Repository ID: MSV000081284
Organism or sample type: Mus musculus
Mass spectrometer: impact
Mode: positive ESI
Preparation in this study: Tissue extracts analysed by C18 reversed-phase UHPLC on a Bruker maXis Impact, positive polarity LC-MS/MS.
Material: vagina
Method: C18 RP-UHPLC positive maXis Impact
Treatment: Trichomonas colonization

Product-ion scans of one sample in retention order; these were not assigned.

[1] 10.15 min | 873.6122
above 30% of base peak: 873.614
5-30%: 226.956
below 5%: 844.589 679.468 563.382 505.340 447.297 362.930 265.964 158.966

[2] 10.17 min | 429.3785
above 30% of base peak: 165.094 158.966 90.978
5-30%: 429.378 226.954 219.140 205.124 191.109 177.093 163.115

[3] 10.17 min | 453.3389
above 30% of base peak: 450.417 187.039
5-30%: 453.335 451.422 188.041 184.890 90.981

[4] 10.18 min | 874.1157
above 30% of base peak: 874.116
below 5%: 872.611 737.510 621.429 505.340 447.297 265.968 226.955 186.128 117.093

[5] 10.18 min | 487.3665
above 30% of base peak: 487.366
5-30%: 485.344 226.954 216.925 158.965 90.977
below 5%: 80.948

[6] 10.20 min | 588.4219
above 30% of base peak: 563.381 505.343 496.337 467.816 467.313 447.302 389.251 380.250 142.941 117.093

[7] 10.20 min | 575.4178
above 30% of base peak: 575.421 164.922
5-30%: 573.187 226.955 216.926 200.954
below 5%: 573.420 447.293 142.941 108.087

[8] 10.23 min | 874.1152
above 30% of base peak: 874.116
below 5%: 872.608 737.514 679.471 621.425 563.382 505.340 447.298 362.931 226.955

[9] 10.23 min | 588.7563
above 30% of base peak: 563.385 505.343 448.294 447.299 409.272 389.256 380.253 331.214 142.939 117.093

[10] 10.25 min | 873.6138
above 30% of base peak: 873.614
below 5%: 737.515 679.469 621.427 563.381 505.340 447.298 226.954 186.127 117.093

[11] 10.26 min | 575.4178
above 30% of base peak: 575.419 164.923
5-30%: 158.965 142.940 129.991
below 5%: 573.417 573.358 226.952 108.088 90.978

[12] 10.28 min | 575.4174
above 30% of base peak: 575.420
5-30%: 573.444 216.924 164.922 158.966 142.942 90.978
below 5%: 573.351 129.990 117.093

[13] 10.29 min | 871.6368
above 30% of base peak: 737.510 679.465 621.423 563.378 505.341 447.302 362.930 226.954 175.136
5-30%: 389.256

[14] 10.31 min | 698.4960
above 30% of base peak: 698.496 226.954
5-30%: 678.465 362.931 294.945 216.925 158.966 90.978
below 5%: 628.432 218.923

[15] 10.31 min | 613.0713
above 30% of base peak: 610.426 610.090 609.753 590.407 590.071
5-30%: 610.760 609.418 591.073 590.743 317.179

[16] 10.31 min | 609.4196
above 30% of base peak: 609.420
5-30%: 606.461 590.742 590.409 590.074 471.346 265.965 226.953 200.953 158.966

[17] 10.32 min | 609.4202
above 30% of base peak: 609.419
5-30%: 590.411 590.075 471.347 226.955
below 5%: 472.355 200.954 158.965 133.024 129.990

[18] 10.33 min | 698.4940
above 30% of base peak: 698.499 226.954
5-30%: 669.484 627.448 419.255 362.933 158.965
below 5%: 497.359 226.923 90.978

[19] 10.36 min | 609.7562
above 30% of base peak: 609.755
5-30%: 471.350
below 5%: 590.408 563.384 473.356 472.352 389.261 200.952 119.009 104.994

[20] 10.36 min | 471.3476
above 30% of base peak: 471.349 104.993
5-30%: 411.326 129.990 119.009
below 5%: 397.313 265.968 184.894 133.026 105.997

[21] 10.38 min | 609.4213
above 30% of base peak: 609.421
5-30%: 471.348
below 5%: 606.473 496.340 472.352 447.297 389.256 265.965 104.993

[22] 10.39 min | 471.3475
above 30% of base peak: 471.348 104.994
5-30%: 411.326 129.990
below 5%: 468.457 412.325 265.965 226.954 119.009

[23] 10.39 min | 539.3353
above 30% of base peak: 471.348
5-30%: 472.351 411.331 158.965 129.990 104.994
below 5%: 473.354 265.967 197.981 90.978

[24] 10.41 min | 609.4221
above 30% of base peak: 609.420
below 5%: 563.382 505.339 472.352 471.347 447.296 389.252 104.993

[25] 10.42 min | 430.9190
above 30% of base peak: 226.954 158.966 90.978
5-30%: 429.380 429.323 184.890 165.093
below 5%: 233.160 227.957

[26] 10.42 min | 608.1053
above 30% of base peak: 605.461 563.380 472.355 471.349 447.296 438.296 409.274 389.255 265.966 226.955

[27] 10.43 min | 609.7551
above 30% of base peak: 609.755
below 5%: 563.383 505.338 471.346 447.296 389.257

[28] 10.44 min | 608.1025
above 30% of base peak: 563.387 505.339 496.337 447.300 438.292 409.273 389.256 380.250 200.955 117.093

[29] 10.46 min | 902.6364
above 30% of base peak: 902.634
below 5%: 795.546 737.521 621.424 505.341 447.304 362.931 226.955 186.127 175.137

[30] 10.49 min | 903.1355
above 30% of base peak: 903.136
below 5%: 901.620 795.550 679.468 621.421 563.390 505.340 430.921 362.933 226.954

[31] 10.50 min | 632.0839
above 30% of base peak: 610.091 609.756 609.420 226.954
5-30%: 629.442 629.102 628.765 610.758 610.425 158.966

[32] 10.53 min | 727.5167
above 30% of base peak: 727.516
5-30%: 725.504 725.476 685.451 226.955 216.924 158.965
below 5%: 725.818 724.503 388.854

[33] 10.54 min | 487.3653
above 30% of base peak: 487.364
5-30%: 485.366 226.955 216.925 158.965 147.042 129.988 90.977

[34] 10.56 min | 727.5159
above 30% of base peak: 727.515
5-30%: 320.868 265.967 226.955 216.924 158.966
below 5%: 725.818 725.478 685.435 657.499

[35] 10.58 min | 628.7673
above 30% of base peak: 628.769
5-30%: 609.421 317.176
below 5%: 626.507 625.516 610.092 609.755 318.182 226.956 158.967

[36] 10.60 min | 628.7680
above 30% of base peak: 628.768
below 5%: 610.088 609.756 609.422 505.340 467.317 447.294 389.253 317.177 226.955

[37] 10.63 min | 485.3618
above 30% of base peak: 485.363 119.010
5-30%: 411.325 226.954 216.923 158.964 133.025 129.993 104.993 90.975

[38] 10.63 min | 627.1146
above 30% of base peak: 624.041 621.424 563.379 447.299 438.296 389.256 317.174 226.954 216.925 158.966

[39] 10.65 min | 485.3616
above 30% of base peak: 485.362 119.009
5-30%: 425.341 411.326 216.926 158.967 129.991 104.995 90.977 80.947

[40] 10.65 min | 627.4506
above 30% of base peak: 624.039 621.425 563.380 505.340 496.335 447.297 438.294 389.257 226.953 117.093

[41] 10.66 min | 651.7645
above 30% of base peak: 629.437 629.101 628.769
5-30%: 630.105 629.772 226.955
below 5%: 649.456 629.020 628.433 628.097

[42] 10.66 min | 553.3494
above 30% of base peak: 550.638 486.366 485.364
5-30%: 551.641 226.954 216.924 158.965 142.941 119.007 104.995

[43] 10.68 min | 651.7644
above 30% of base peak: 629.437 629.103 628.768
5-30%: 629.772 226.953
below 5%: 649.461 630.446 630.107

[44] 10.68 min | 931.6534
above 30% of base peak: 931.656
5-30%: 226.952
below 5%: 737.510 505.337 447.294 352.902 265.966 216.925 186.124 158.968

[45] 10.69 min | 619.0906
above 30% of base peak: 619.087 558.023 540.011 477.993 467.314 447.296 438.293 409.272 389.256 380.251

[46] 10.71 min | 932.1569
above 30% of base peak: 932.157
below 5%: 930.657 505.349 430.919 362.928 352.902 265.964 226.953 216.925 158.965

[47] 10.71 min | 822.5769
above 30% of base peak: 822.579
5-30%: 226.955 216.922 158.967
below 5%: 496.332 430.913 362.926 243.951 218.923 90.978

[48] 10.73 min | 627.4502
above 30% of base peak: 621.423 563.379 505.337 496.339 467.312 447.297 409.273 389.254 380.249 226.955

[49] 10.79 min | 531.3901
above 30% of base peak: 531.393
5-30%: 529.382 226.955 158.966 90.977
below 5%: 529.322 129.989

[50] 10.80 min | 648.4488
above 30% of base peak: 648.448 628.771
5-30%: 629.442 629.103 164.923
below 5%: 629.771 243.942 226.952 158.966 142.941

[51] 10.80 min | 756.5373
above 30% of base peak: 756.535
5-30%: 753.506 265.971 226.953 216.923

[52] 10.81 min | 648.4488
above 30% of base peak: 648.449
5-30%: 629.106 628.769 226.955
below 5%: 629.436 447.293 164.923 158.965 129.989 117.094

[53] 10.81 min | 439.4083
above 30% of base peak: 439.409
5-30%: 437.409 436.397
below 5%: 437.243

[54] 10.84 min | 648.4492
above 30% of base peak: 648.450
5-30%: 628.766
below 5%: 629.773 629.431 629.099 447.296 438.298 389.255 226.952 158.965

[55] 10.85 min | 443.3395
above 30% of base peak: 443.339
5-30%: 441.413 441.320 440.414 129.989
below 5%: 441.371

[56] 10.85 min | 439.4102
above 30% of base peak: 439.408
5-30%: 437.406 437.222 436.397 129.992
below 5%: 158.968

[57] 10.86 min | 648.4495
above 30% of base peak: 648.449
below 5%: 629.435 629.103 628.767 621.425 563.385 505.339 447.295 380.250 226.954

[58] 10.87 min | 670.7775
above 30% of base peak: 649.119 648.784 648.450 648.115
5-30%: 649.453 265.965 226.954 158.966
below 5%: 667.954 129.990

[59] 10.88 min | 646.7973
above 30% of base peak: 629.101 628.768 621.423 563.381 505.337 467.315 447.296 409.271 389.253 380.249

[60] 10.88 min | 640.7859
above 30% of base peak: 639.104 638.765 638.433 638.098 389.260
5-30%: 496.336 447.296 438.293 409.274 380.251
